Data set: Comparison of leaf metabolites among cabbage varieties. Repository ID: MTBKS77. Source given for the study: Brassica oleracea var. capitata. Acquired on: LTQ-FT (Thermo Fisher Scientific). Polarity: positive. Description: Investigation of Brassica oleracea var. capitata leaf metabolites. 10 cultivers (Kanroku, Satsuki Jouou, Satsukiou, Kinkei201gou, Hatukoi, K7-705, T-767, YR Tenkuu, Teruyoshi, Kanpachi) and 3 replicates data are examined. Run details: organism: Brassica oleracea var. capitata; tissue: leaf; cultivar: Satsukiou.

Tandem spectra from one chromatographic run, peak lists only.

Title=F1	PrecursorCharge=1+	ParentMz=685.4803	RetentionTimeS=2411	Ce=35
667.224,100
649.638,16
631.604,18
605.257,16
592.912,30
587.524,81
585.680,18
573.356,84
557.164,12
474.340,27
473.338,59
447.891,19
429.510,49
400.283,16
390.405,14
389.292,21
303.056,11
251.143,15

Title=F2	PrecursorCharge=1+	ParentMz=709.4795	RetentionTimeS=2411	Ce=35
611.551,4
597.493,100
596.553,17

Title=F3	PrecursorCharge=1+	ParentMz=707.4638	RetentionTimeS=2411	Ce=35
613.492,5
595.444,100
577.637,3
521.402,4

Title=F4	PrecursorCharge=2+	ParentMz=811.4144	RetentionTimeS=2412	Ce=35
1222.661,5
1221.684,5
1165.615,10
1164.590,16
1066.555,4
1065.530,7
994.468,4
802.163,4
793.669,8
789.083,5
788.210,22
737.451,15
736.648,100
723.121,9
722.379,6
680.568,30
679.816,28
666.087,12

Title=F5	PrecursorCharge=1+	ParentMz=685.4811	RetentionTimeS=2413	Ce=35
667.513,40
657.543,18
587.357,51
573.470,100
569.578,11
499.777,7
492.093,11
476.277,8
473.319,13
445.383,9
407.081,9
401.179,7
317.389,56
313.253,11
278.982,10
261.280,6
243.162,8
239.177,8

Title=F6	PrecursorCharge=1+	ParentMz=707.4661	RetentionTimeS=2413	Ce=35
689.608,4
613.617,7
595.577,100
521.458,3

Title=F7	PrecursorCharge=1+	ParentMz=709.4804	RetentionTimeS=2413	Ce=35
691.512,5
597.509,100
596.675,21
579.446,3

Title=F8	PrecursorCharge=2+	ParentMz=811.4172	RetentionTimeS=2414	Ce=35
1222.640,5
1221.633,8
1166.586,4
1165.586,11
1164.582,15
1066.503,4
1065.533,7
793.932,6
793.216,6
789.028,4
788.147,12
737.559,10
736.619,100
722.667,12
680.946,7
680.083,42
666.557,8
665.862,7

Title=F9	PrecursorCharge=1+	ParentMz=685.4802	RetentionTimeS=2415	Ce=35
667.288,33
653.360,9
649.858,8
624.308,10
615.306,10
605.963,11
604.272,13
587.159,60
573.356,100
554.529,14
551.400,10
527.129,17
478.375,8
405.232,32
373.128,10
332.034,10
331.219,8
317.290,51

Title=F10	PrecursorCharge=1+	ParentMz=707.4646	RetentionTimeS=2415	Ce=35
609.537,3
595.523,100
521.435,3

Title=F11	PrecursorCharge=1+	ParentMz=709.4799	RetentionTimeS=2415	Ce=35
611.473,5
597.631,100
596.777,16

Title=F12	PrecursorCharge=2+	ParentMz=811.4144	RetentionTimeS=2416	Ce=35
1222.510,8
1166.598,7
1165.549,12
1164.601,17
1065.495,7
802.242,6
793.373,12
788.969,6
788.188,26
737.936,6
737.002,100
736.366,52
728.120,6
722.720,19
680.866,15
680.137,68
666.475,12
665.788,6

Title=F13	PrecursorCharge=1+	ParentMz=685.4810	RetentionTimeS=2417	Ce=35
668.801,8
667.328,39
658.335,17
628.295,11
605.307,14
603.481,7
587.358,24
573.342,100
569.098,25
508.651,8
497.709,12
483.223,17
476.279,20
473.404,36
372.832,10
335.713,9
317.229,13
297.218,8

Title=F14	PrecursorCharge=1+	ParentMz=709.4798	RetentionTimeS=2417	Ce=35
691.547,3
597.466,100
596.493,10
579.512,3

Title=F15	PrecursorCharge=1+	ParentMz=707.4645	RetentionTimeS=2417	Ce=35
613.487,4
609.392,5
595.559,100
577.561,5
539.437,4
521.601,5

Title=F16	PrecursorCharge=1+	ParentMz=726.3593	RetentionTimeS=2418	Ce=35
708.351,18
707.293,44
645.524,11
632.766,11
631.395,10
628.385,22
627.630,89
627.001,12
614.353,100
613.406,100
609.451,18
596.334,22
591.139,13
568.545,14
470.023,12
413.498,12
389.346,11
333.224,14

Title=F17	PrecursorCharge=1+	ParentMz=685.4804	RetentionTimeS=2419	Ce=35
668.020,22
667.282,77
653.760,46
607.446,20
587.413,98
573.689,100
573.040,78
558.495,26
517.162,18
505.289,13
474.275,31
472.189,21
456.846,45
356.018,17
317.334,60
298.350,19
279.150,18
237.115,58

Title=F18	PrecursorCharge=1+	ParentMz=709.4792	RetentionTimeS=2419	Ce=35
691.532,4
597.524,100
596.906,42
317.214,3

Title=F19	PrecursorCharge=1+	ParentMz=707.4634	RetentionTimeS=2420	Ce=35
675.321,4
613.508,7
595.565,100
573.482,3
539.412,4

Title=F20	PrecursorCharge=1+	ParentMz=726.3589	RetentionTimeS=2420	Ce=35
709.040,8
707.700,10
690.449,18
685.792,13
628.374,14
627.518,65
614.551,26
613.513,100
607.514,8
606.581,8
595.701,16
591.471,8
585.445,6
584.547,15
472.158,5
433.061,7
335.165,8
333.183,4

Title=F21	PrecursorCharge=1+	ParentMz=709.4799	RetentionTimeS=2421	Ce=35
597.484,100
596.798,18

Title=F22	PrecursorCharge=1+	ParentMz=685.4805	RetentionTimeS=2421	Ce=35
668.675,9
667.696,12
666.878,19
639.701,11
626.631,12
612.822,8
605.432,7
589.351,7
587.379,34
573.469,100
571.669,6
556.251,9
503.396,7
499.303,6
473.331,27
405.263,23
341.096,14
331.142,11

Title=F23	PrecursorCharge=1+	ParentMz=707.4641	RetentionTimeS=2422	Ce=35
689.447,4
675.502,3
613.430,7
609.439,4
595.495,100
577.631,6
559.452,4
521.501,4

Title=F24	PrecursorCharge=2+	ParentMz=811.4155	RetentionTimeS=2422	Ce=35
1222.527,11
1221.562,10
1166.556,7
1165.556,20
1164.517,26
1066.432,7
1065.473,13
801.813,12
793.635,8
789.049,8
788.133,33
737.062,99
736.387,100
727.932,9
722.678,26
680.518,53
679.839,42
666.145,19

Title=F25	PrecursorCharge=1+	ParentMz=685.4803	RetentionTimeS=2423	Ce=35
667.399,30
640.459,8
627.507,12
587.417,21
583.395,21
573.431,100
565.645,11
555.582,17
485.316,9
478.062,13
473.426,21
429.058,6
419.377,26
393.298,12
366.971,9
349.236,19
327.156,5
317.018,34

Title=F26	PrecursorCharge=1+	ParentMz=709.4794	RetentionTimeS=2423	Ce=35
611.646,3
597.466,100
596.766,18

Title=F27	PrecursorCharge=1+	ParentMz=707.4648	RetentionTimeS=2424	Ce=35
613.537,9
595.533,100
577.512,4
521.423,5

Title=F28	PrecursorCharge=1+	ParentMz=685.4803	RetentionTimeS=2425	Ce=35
667.211,100
654.499,49
653.615,46
648.946,37
627.274,52
591.666,23
587.594,97
585.006,46
573.624,86
572.584,22
513.496,19
481.234,24
460.394,45
457.138,20
425.268,27
401.007,22
317.301,25
290.044,84

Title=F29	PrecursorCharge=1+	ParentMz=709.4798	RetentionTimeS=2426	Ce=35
597.437,100
596.343,8

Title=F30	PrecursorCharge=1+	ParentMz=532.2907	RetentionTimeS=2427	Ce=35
516.922,40
514.173,15
504.367,11
499.602,25
474.529,24
468.958,100
439.370,9
433.279,7
426.842,18
421.146,17
397.883,15
367.369,40
359.391,21
344.377,19
318.380,36
307.264,20
263.049,22
247.856,12

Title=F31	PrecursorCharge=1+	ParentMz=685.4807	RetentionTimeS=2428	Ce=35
667.851,37
657.517,26
629.053,30
626.250,41
611.472,24
587.523,100
573.402,69
529.740,18
492.971,18
491.282,22
450.544,6
405.365,43
373.044,12
317.240,69
245.267,34
238.176,20

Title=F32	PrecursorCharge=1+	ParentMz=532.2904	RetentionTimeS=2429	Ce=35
518.258,26
514.621,40
513.616,39
484.580,21
471.706,56
445.211,52
431.149,27
401.373,86
398.275,40
318.039,84
316.183,29
306.237,29
304.177,43
278.071,100
249.059,34
244.098,43
211.021,22
195.220,23

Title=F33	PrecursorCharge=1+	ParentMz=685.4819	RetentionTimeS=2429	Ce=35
644.451,15
605.244,9
573.424,100
553.249,7
535.059,6
513.517,13
494.901,17
471.064,10
397.253,17
351.317,15
349.188,6
323.195,9

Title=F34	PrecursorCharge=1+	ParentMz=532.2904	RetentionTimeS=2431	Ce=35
514.378,20
513.232,16
512.150,7
496.675,33
486.370,53
485.443,8
469.059,74
459.734,100
440.295,12
414.951,24
404.299,14
385.051,17
377.238,46
370.418,14
287.105,12
275.343,19
216.940,11

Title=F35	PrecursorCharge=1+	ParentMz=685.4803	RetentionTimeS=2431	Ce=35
667.168,76
628.932,18
605.647,10
587.375,28
573.347,100
551.419,14
492.192,8
491.230,13
485.451,8
429.153,13
415.419,18
408.943,7
405.356,20
376.171,6
356.286,6
317.293,30
275.251,12
214.854,11

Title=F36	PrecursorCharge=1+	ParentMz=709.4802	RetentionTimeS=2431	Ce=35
691.364,3
597.525,100
596.621,13

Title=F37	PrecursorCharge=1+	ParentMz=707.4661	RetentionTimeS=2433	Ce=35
613.631,6
609.420,8
595.455,100
539.491,4

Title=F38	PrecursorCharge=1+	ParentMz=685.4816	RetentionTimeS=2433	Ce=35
667.550,27
653.111,14
625.463,10
598.693,15
587.617,45
583.299,11
573.556,100
553.271,17
526.852,7
476.049,9
475.263,7
439.181,7
429.219,8
373.448,8
349.165,13
317.092,21
259.237,14
202.973,8

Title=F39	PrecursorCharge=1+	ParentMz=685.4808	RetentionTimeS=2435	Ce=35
667.586,36
666.857,6
658.597,12
603.808,36
587.593,77
573.366,100
555.760,17
532.346,6
527.514,13
465.397,34
441.154,8
405.496,17
403.288,4
353.850,6
341.167,7
317.383,28

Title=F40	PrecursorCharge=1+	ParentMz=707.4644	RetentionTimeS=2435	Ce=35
675.316,5
613.626,13
609.550,5
595.483,100
587.475,3
573.679,4
539.743,3

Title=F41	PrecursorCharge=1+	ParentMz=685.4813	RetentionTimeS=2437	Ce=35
667.643,23
666.804,25
654.670,15
587.321,41
582.352,13
573.315,100
524.637,13
515.386,28
496.775,18
473.119,19
433.461,20
430.242,12
416.891,11
404.980,35
371.393,16
334.386,24
331.381,19
317.336,43

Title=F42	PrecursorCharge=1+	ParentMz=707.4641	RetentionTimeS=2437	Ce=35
689.432,4
613.532,9
595.446,100
577.560,5
573.587,4
521.528,6

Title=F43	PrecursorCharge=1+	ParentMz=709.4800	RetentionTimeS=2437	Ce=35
691.654,3
597.516,100
596.463,34

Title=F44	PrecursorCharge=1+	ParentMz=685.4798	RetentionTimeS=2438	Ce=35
649.066,5
607.236,7
605.264,6
587.461,58
573.483,100
568.073,10
558.649,9
471.475,5
457.291,8
429.109,8
415.402,7
407.289,7
405.148,6
373.181,3
325.941,6
292.176,5
263.181,6
261.246,15

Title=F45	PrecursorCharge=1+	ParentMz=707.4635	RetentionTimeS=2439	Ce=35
689.561,4
613.607,6
595.559,100
539.572,3

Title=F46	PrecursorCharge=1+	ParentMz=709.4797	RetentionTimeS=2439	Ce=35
611.351,4
597.568,100
596.334,9

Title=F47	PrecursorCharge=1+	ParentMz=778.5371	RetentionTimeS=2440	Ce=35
760.908,12
760.252,18
717.456,12
666.503,7
662.636,12
615.739,5
615.121,7
566.311,12
521.839,7
518.439,36
505.050,20
500.353,100
489.443,8
472.525,4
441.524,6
431.367,4
298.362,5
283.158,9

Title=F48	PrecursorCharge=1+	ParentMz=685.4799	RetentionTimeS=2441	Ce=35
667.717,36
666.871,52
627.025,21
596.049,21
591.201,24
587.674,24
573.517,100
555.585,23
517.252,20
499.685,19
475.579,19
440.165,15
423.494,15
402.986,47
362.200,16
355.025,22
334.957,19
211.951,53

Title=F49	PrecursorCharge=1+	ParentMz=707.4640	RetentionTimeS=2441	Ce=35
613.424,7
595.439,100
577.545,6
539.547,3

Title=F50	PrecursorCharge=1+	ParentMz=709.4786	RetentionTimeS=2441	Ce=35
611.518,3
597.529,100
596.293,10

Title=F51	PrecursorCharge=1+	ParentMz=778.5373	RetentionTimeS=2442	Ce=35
759.935,56
727.219,36
680.244,100
665.604,54
617.772,40
615.356,26
598.776,18
565.376,42
554.293,31
547.895,34
534.666,41
518.450,93
500.945,19
500.253,76
471.331,19
468.451,26
463.222,18
372.315,23

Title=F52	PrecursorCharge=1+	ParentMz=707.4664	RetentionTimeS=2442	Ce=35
689.415,3
613.494,6
609.489,7
595.507,100
539.428,3

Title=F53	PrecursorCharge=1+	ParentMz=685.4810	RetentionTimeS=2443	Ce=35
668.230,13
667.252,16
626.539,4
616.432,3
601.533,6
587.593,53
573.447,100
569.465,13
499.472,16
474.530,9
470.669,4
432.785,4
408.228,6
407.036,7
334.853,17
317.363,6
234.999,8
212.166,6

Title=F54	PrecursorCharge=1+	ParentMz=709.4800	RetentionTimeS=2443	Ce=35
691.300,6
614.500,3
611.496,4
597.509,100
596.681,50
595.882,13

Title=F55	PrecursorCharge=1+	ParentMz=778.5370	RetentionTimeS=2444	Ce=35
760.664,16
743.805,15
725.219,15
724.152,6
666.735,30
665.990,15
615.881,8
598.972,8
595.367,9
575.952,9
541.369,6
518.266,100
500.415,77
357.191,10
332.341,8
275.244,16
268.049,8
228.227,8

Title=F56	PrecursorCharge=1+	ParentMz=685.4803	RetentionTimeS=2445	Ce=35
672.010,17
667.388,18
627.709,8
613.384,6
600.586,10
596.487,6
587.334,31
573.662,100
543.553,10
539.029,8
499.171,5
473.352,11
429.263,11
355.106,5
333.403,7
317.150,13
279.298,10
227.223,7

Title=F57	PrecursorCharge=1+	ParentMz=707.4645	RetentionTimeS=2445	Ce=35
613.430,7
595.454,100
521.380,3

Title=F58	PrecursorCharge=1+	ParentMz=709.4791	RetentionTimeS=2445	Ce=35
691.471,4
597.576,100
596.664,30
595.881,7

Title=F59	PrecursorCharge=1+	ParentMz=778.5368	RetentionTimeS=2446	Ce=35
742.245,14
727.292,12
661.777,12
660.499,11
648.684,35
636.340,14
616.676,18
601.395,14
595.366,32
573.592,37
554.134,47
549.314,15
546.408,10
522.272,23
518.373,52
500.374,100
471.257,12
378.382,29

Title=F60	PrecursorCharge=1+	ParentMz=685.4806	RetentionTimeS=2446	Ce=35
667.292,70
643.164,15
621.978,30
611.537,16
609.649,25
605.251,26
596.781,16
595.315,49
587.705,30
573.399,100
505.182,22
475.480,35
442.961,27
405.226,24
387.352,16
367.049,16
341.101,25
293.325,20

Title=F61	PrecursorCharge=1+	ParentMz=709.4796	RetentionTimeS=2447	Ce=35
691.311,3
611.630,3
597.402,100
595.873,4

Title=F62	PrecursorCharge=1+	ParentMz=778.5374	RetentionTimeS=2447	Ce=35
760.717,15
759.581,18
758.767,9
745.815,8
734.013,11
681.487,14
666.328,24
626.244,9
616.685,7
556.541,7
540.954,9
533.743,15
518.426,20
504.077,7
502.472,13
500.266,100
298.215,6
281.282,11

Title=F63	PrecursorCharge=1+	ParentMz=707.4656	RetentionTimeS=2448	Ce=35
613.559,5
595.578,100
577.466,5
539.465,6

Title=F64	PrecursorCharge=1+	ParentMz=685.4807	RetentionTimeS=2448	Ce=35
657.455,6
605.841,22
587.361,38
573.521,100
517.308,5
490.532,6
475.399,13
433.079,18
430.214,15
423.915,8
413.927,7
404.711,5
353.065,6
331.058,7
317.311,15
299.122,14
292.278,5
288.958,6

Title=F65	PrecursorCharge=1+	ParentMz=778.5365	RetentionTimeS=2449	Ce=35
760.518,31
742.824,5
720.517,9
712.910,11
705.663,8
703.634,5
702.363,17
680.463,5
666.366,5
659.419,5
595.468,14
558.924,5
536.495,7
518.350,97
501.139,7
500.435,100
472.336,9
444.535,10

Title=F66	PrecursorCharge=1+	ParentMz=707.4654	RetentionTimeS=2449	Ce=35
613.485,7
595.453,100
539.467,3

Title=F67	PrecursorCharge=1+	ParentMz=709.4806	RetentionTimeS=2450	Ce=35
597.504,100
596.541,14

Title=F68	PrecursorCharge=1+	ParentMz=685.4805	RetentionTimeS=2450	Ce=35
667.277,22
657.266,7
653.031,20
650.547,7
645.430,15
627.728,12
593.583,16
587.603,55
585.169,9
573.680,28
573.074,100
473.380,12
472.531,8
457.449,11
441.306,12
405.386,12
342.063,16
213.000,6

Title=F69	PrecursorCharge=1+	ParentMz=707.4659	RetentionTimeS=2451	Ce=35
689.421,4
675.383,3
613.642,8
609.425,4
595.440,100
539.476,5

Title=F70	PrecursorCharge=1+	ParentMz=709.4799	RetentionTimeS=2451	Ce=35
691.486,5
611.600,4
597.554,100
596.645,42
595.609,4
579.374,4

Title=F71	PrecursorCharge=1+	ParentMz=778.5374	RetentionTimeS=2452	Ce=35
760.122,17
757.922,21
750.629,10
742.212,22
722.797,7
715.471,12
698.289,18
695.553,11
688.141,17
680.171,37
666.660,39
665.579,19
567.534,10
518.433,100
500.487,92
472.915,7
455.222,17
404.256,9

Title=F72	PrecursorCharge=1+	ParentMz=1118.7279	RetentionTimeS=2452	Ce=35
1075.697,23
1072.578,51
1006.050,55
834.719,100
793.350,51
519.232,45
501.176,71

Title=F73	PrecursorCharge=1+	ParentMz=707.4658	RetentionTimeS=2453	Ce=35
689.407,4
675.577,4
613.678,9
595.461,100

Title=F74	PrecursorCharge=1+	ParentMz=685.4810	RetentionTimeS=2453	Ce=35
667.317,50
666.197,9
643.118,12
627.798,11
626.426,6
587.389,40
573.424,100
531.371,4
524.267,8
494.478,11
480.341,6
476.222,8
415.231,4
337.267,5
331.397,7
292.758,10
289.340,6
235.956,5
